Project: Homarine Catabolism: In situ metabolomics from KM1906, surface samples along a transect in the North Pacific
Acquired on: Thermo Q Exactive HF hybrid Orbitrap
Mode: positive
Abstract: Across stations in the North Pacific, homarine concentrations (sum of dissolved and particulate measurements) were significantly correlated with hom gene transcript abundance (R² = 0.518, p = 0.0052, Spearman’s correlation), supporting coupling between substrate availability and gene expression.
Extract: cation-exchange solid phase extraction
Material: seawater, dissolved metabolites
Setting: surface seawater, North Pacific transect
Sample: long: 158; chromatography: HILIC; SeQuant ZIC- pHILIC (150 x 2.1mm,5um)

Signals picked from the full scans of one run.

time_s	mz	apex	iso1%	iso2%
123	140.107	8.5e4	-	-
124	100.076	1.8e6	5	-
124	138.091	1.5e5	-	-
124	286.012	7.9e4	-	-
125	152.128	3.4e5	-	-
125	302.196	2.6e5	20	-
125	289.122	8.4e4	-	-
126	135.102	2.6e5	-	-
126	219.057	1.9e5	11	-
126	536.210	1.5e5	-	-
126	268.061	1.0e5	-	-
126	520.355	9.9e4	36	-
126	117.091	9.4e4	-	-
127	291.137	8.2e4	-	-
128	114.092	8.8e6	7	-
128	212.149	2.1e5	-	-
128	212.165	1.7e5	15	-
128	230.175	1.5e5	-	-
128	275.233	9.4e4	-	-
129	195.123	1.0e6	9	-
129	160.076	1.8e5	9	-
129	103.087	1.7e5	-	-
129	157.076	1.2e5	-	-
129	244.986	9.9e4	-	-
130	135.097	7.0e5	17	-
130	181.076	1.3e5	-	-
130	113.079	1.0e5	-	-
131	154.050	1.5e5	-	-
131	181.026	8.9e4	-	-
132	131.060	3.9e5	7	-
133	146.060	2.1e6	9	-
133	202.180	1.4e6	11	-
133	224.071	8.6e5	15	-
133	251.081	1.4e5	-	-
134	226.050	6.5e5	16	-
134	239.081	5.8e5	16	-
134	198.055	4.7e5	14	-
134	172.076	4.0e5	11	-
134	225.968	3.6e5	-	-
134	223.971	3.4e5	-	-
134	227.175	3.3e5	-	-
134	158.118	2.9e5	-	-
134	198.149	2.9e5	-	-
134	124.076	2.0e5	-	-
134	216.159	1.8e5	-	-
134	187.144	1.7e5	-	-
134	169.102	1.3e5	-	-
134	261.217	1.3e5	-	-
134	99.045	9.1e4	-	-
135	174.055	2.5e7	11	-
135	200.071	1.8e6	14	4
135	214.050	1.4e6	14	-
135	239.139	1.4e6	13	-
135	188.071	1.4e6	11	-
135	151.096	1.3e6	-	-
135	168.123	8.8e5	6	20
135	284.197	8.2e5	14	-
135	201.066	6.1e5	12	-
135	110.060	5.0e5	-	-
135	190.050	4.0e5	-	-
135	266.081	3.4e5	16	-
135	202.086	2.9e5	-	-
135	223.087	2.6e5	18	-
135	171.055	2.4e5	-	-
135	88.040	2.4e5	-	-
135	216.066	2.3e5	-	-
135	225.066	2.3e5	-	-
135	213.066	2.1e5	-	-
135	98.060	2.0e5	-	-
135	150.076	1.9e5	-	-
135	161.071	1.9e5	-	-
135	194.045	1.8e5	-	-
135	184.133	1.7e5	-	-
135	242.045	1.7e5	-	-
135	215.045	1.5e5	-	-
135	241.060	1.3e5	-	-
135	156.102	1.3e5	-	-
135	89.060	1.2e5	-	-
135	211.144	1.1e5	-	-
135	150.055	1.0e5	-	-
135	265.061	9.4e4	-	-
135	164.071	7.9e4	-	-
135	237.066	7.7e4	-	-
135	94.029	7.7e4	-	-
135	267.076	7.5e4	-	-
136	247.167	4.5e6	12	-
136	140.034	2.3e6	6	-
136	124.087	2.2e6	7	-
136	197.071	5.2e5	13	-
136	122.024	5.0e5	5	-
136	144.102	3.5e5	-	-
136	189.066	2.6e5	12	-
136	187.050	2.5e5	-	-
136	165.114	1.8e5	-	-
136	186.112	1.5e5	-	-
136	163.050	1.4e5	-	-
136	152.071	1.4e5	-	-
136	199.050	1.3e5	-	-
136	261.121	1.2e5	-	-
136	101.079	9.4e4	-	-
136	82.066	9.2e4	-	-
136	217.107	9.1e4	-	-
136	202.144	9.1e4	-	-
136	206.140	8.8e4	-	-
136	248.164	8.6e4	-	-
136	328.164	8.1e4	-	-
137	132.102	4.0e5	-	-
138	118.087	6.6e5	-	-
139	119.061	5.9e5	-	-
139	125.071	4.4e5	8	-
139	128.954	2.8e5	-	-
139	141.113	9.8e4	-	-
140	131.118	3.4e5	-	-
140	225.207	1.3e5	-	-
144	314.185	1.6e5	-	-
144	359.243	1.2e5	-	-
144	111.056	8.7e4	-	-
148	130.159	1.7e5	-	-
149	89.072	1.7e5	-	-
150	353.936	1.3e5	-	-
151	144.982	9.9e5	5	44
151	173.071	2.9e5	13	-
151	147.063	1.3e5	-	-
154	146.060	1.5e6	-	-
155	62.982	9.0e4	-	-
157	138.055	2.9e5	9	-
160	147.055	1.5e6	9	-
160	190.050	1.9e5	-	-
164	100.076	3.5e5	-	-
164	112.062	2.1e5	-	-
164	95.061	1.4e5	-	-
164	96.056	8.2e4	-	-
165	120.056	1.6e5	-	-
166	96.045	2.8e6	5	1
166	97.040	2.6e5	5	-
169	212.074	7.6e4	-	-
170	130.086	2.7e5	8	-
171	69.045	7.9e4	-	-
172	150.055	7.9e4	-	-
175	120.056	3.2e5	-	-
176	175.039	2.0e5	8	-
176	131.075	8.2e4	-	-
177	131.118	2.7e5	-	-
179	216.066	8.4e4	-	-
182	184.181	8.6e4	-	-
185	125.071	1.7e5	-	-
200	87.092	2.9e5	-	-
201	141.113	7.6e4	-	-
202	122.024	2.3e5	-	-
203	140.034	3.8e5	8	-
209	135.055	9.5e4	-	-
209	141.114	8.3e4	-	-
210	100.113	1.1e5	-	-
213	150.113	3.7e5	9	-
213	131.118	2.5e5	-	-
213	121.040	1.0e5	-	-
219	75.056	1.3e5	-	-
222	132.102	3.7e5	-	-
225	116.071	2.7e6	6	-
226	98.061	1.4e5	-	-
229	124.039	8.8e6	7	-
230	97.040	1.4e5	-	-
230	161.005	7.8e4	-	-
236	112.062	2.8e5	-	-
236	118.123	1.4e5	-	-
236	212.074	8.5e4	17	-
236	120.056	7.4e4	-	-
236	95.024	1.4e5	-	-
237	324.077	1.5e5	-	-
238	125.071	2.2e5	-	-
242	110.060	2.5e5	-	-
252	95.024	1.3e5	-	-
254	130.159	1.4e5	-	-
256	131.118	2.4e5	-	-
257	128.954	1.6e5	-	-
257	139.050	1.4e5	-	-
261	190.050	3.2e5	-	-
263	383.153	1.6e5	-	-
270	99.056	8.4e4	-	-
274	131.118	2.2e5	-	-
275	163.050	4.0e5	-	-
275	116.107	3.7e5	-	-
281	85.051	4.5e5	3	-
281	128.954	1.9e5	-	-
284	273.089	9.9e4	-	-
285	124.087	6.3e5	-	-
288	96.045	1.6e7	0	-
291	97.048	9.1e5	-	-
292	141.047	1.7e5	-	-
294	92.037	7.2e5	-	-
297	520.355	1.1e5	33	-
297	146.064	8.2e4	-	-
299	107.967	1.9e5	-	-
300	141.047	1.5e5	-	-
304	292.014	9.4e4	-	-
311	114.067	1.0e5	-	-
311	143.083	8.9e4	-	-
312	135.097	1.0e5	-	-
316	125.071	2.2e5	-	-
321	181.102	2.8e5	-	-
321	136.994	8.3e4	-	-
322	97.084	2.6e5	-	-
323	131.118	2.3e5	-	-
327	62.061	3.7e5	-	-
327	84.064	1.7e5	-	-
328	135.097	1.6e5	-	-
329	97.084	3.7e5	-	-
329	265.004	2.3e5	-	-
330	136.051	5.1e5	8	-
330	144.982	3.1e5	-	-
330	116.107	2.6e5	-	-
331	112.062	1.5e5	-	-
331	166.098	9.4e4	-	-
331	81.045	9.4e4	-	-
331	200.133	8.4e4	-	-
332	80.050	9.4e4	-	-
334	207.124	3.6e5	-	-
334	132.102	3.5e5	-	-
334	339.345	1.4e5	-	-
334	313.143	9.2e4	-	-
335	90.092	1.9e5	-	-
336	142.072	2.3e5	-	-
336	145.072	1.3e5	-	-
338	144.084	9.1e4	-	-
340	83.061	3.6e6	-	-
340	199.127	2.8e5	-	-
340	141.113	9.7e4	-	-
341	124.087	6.1e5	-	-
342	274.274	7.8e4	-	-
343	141.074	5.9e7	5	2
343	142.080	1.7e7	8	-
343	138.055	2.9e6	7	-
343	97.084	4.9e5	-	-
343	146.076	4.5e5	-	-
343	140.068	2.0e5	-	-
343	98.091	1.6e5	-	-
343	128.131	1.2e5	-	-
343	162.055	1.0e5	-	-
343	166.086	9.0e4	-	-
343	88.113	8.8e4	-	-
344	61.040	7.1e5	-	-
345	115.123	4.1e5	-	-
349	61.040	8.3e5	-	-
349	95.025	1.3e5	-	-
350	174.137	2.1e5	-	-
353	118.123	1.3e5	-	-
354	163.050	3.2e5	10	-
354	116.107	2.6e5	-	-
355	96.081	4.1e5	-	-
356	111.092	7.2e5	-	-
356	115.123	3.9e5	-	-
356	128.131	9.9e4	-	-
365	116.107	2.3e5	-	-
366	132.102	2.9e5	-	-
371	132.102	2.9e5	-	-
376	130.159	1.8e5	-	-
383	248.170	1.6e5	-	-
387	247.167	1.0e6	-	-
387	124.087	6.6e5	-	-
387	131.118	1.9e5	-	-
388	116.107	2.2e5	-	-
388	128.954	1.9e5	-	-
392	125.071	2.4e5	-	-
394	141.113	8.0e4	-	-
399	137.046	5.3e5	-	-
403	99.056	9.7e4	-	-
403	141.113	9.2e4	-	-
405	112.062	1.8e5	-	-
405	144.102	1.2e5	-	-
406	287.007	7.5e4	-	-
407	139.050	4.1e5	6	-
407	225.207	1.3e5	-	-
409	89.108	1.9e5	-	-
415	62.982	7.9e4	-	-
417	112.051	8.3e4	-	-
418	76.076	1.1e7	0	-
418	125.071	2.1e5	-	-
418	131.118	2.1e5	-	-
419	77.080	3.7e5	7	-
419	151.144	1.8e5	7	-
420	96.081	3.7e5	-	-
421	118.052	1.3e5	-	-
422	132.102	4.9e5	7	-
422	127.073	1.5e5	-	-
423	233.090	1.2e5	-	-
424	106.087	2.0e5	-	-
424	139.030	1.8e5	-	-
425	117.049	4.9e6	2	2
425	241.155	7.6e4	-	-
428	89.108	1.9e5	-	-
428	62.982	1.2e5	-	-
428	116.052	1.2e5	-	-
433	106.087	2.6e5	-	-
433	189.066	1.5e5	-	-
433	124.087	6.4e5	-	-
433	87.092	2.6e5	-	-
433	391.284	1.7e5	-	-
433	272.970	1.4e5	-	-
434	89.108	2.0e5	-	-
439	338.342	5.5e5	-	-
439	96.081	3.4e5	-	-
439	144.982	3.2e5	-	-
439	165.988	8.2e4	-	-
440	181.011	4.8e7	3	-
440	171.113	9.3e5	-	-
440	180.008	8.0e5	-	-
440	141.114	1.3e5	-	-
440	356.881	7.6e4	-	-
441	97.084	3.5e5	-	-
441	75.056	1.3e5	-	-
442	119.992	1.0e5	-	-
443	97.077	9.5e4	-	-
443	259.997	7.5e4	-	-
443	261.121	8.7e4	-	-
444	190.050	4.1e5	-	-
444	172.116	1.1e5	-	-
447	139.123	4.8e5	-	-
447	133.099	4.3e5	-	-
447	73.077	9.2e4	-	-
448	128.954	2.8e5	-	-
448	218.970	1.1e5	-	-
450	118.086	4.6e7	5	-
450	123.097	4.4e5	-	-
450	87.094	1.5e5	-	-
450	167.154	1.4e5	-	-
450	176.139	1.2e5	-	-
450	112.062	1.1e5	-	-
450	86.097	1.1e5	-	-
451	124.100	1.1e7	-	-
452	111.092	6.9e5	-	-
452	123.103	1.3e5	-	-
452	140.034	3.8e5	-	-
452	120.091	1.9e5	-	-
452	119.084	1.8e5	-	-
452	141.066	1.6e5	-	-
453	100.113	1.6e5	-	-
456	96.081	2.9e5	-	-
457	89.108	2.0e5	-	-
457	354.051	8.2e4	-	-
459	146.081	1.0e5	-	-
462	140.034	7.4e5	7	-
462	135.055	1.1e5	-	-
462	128.071	1.1e5	-	-
462	112.040	1.1e5	-	-
464	96.081	2.7e5	-	-
465	139.143	1.8e5	-	-
469	127.050	8.2e4	-	-
471	139.143	1.8e5	-	-
472	208.116	1.9e5	-	-
473	191.090	1.6e5	-	-
477	96.081	2.5e5	-	-
478	141.114	1.0e5	-	-
482	163.050	2.6e5	-	-
482	96.081	2.4e5	-	-
483	138.055	9.6e5	7	-
483	131.118	1.5e5	-	-
487	162.113	8.2e4	-	-
488	190.050	4.7e5	-	-
491	185.067	1.7e5	-	-
492	190.107	5.9e5	10	-
494	124.898	2.2e5	-	-
494	126.895	2.2e5	-	-
499	100.113	1.4e5	-	-
503	111.056	1.2e5	-	-
503	112.040	1.0e5	-	-
504	104.071	3.7e6	5	1
505	154.057	8.9e4	-	-
505	139.050	2.5e5	-	-
505	200.112	1.9e5	-	-
507	148.097	8.9e4	-	-
508	122.081	2.2e6	5	-
509	155.054	4.2e6	5	-
509	166.050	1.2e5	-	-
510	177.036	8.7e5	5	-
510	87.092	1.9e5	-	-
515	121.032	9.0e5	4	5
515	140.034	5.1e5	-	-
518	139.123	2.6e5	-	-
519	126.137	9.9e5	5	1
519	80.132	2.8e5	6	-
519	125.130	8.6e4	-	-
520	160.097	1.7e5	-	-
523	154.050	1.0e5	-	-
526	139.050	8.2e4	-	-
527	130.086	1.1e5	-	-
531	106.087	4.2e5	6	-
531	62.982	1.5e5	-	-
531	96.081	2.0e5	-	-
531	265.177	9.6e4	-	-
532	138.974	1.2e5	-	-
534	128.954	4.0e5	-	-
535	234.077	7.1e5	-	-
535	278.903	1.4e5	-	-
536	95.024	1.7e5	9	-
539	113.035	1.5e5	-	-
540	155.082	4.2e5	9	-
540	86.061	2.4e5	-	-
541	102.128	1.4e5	-	-
544	84.064	1.5e5	-	-
544	87.092	1.5e5	-	-
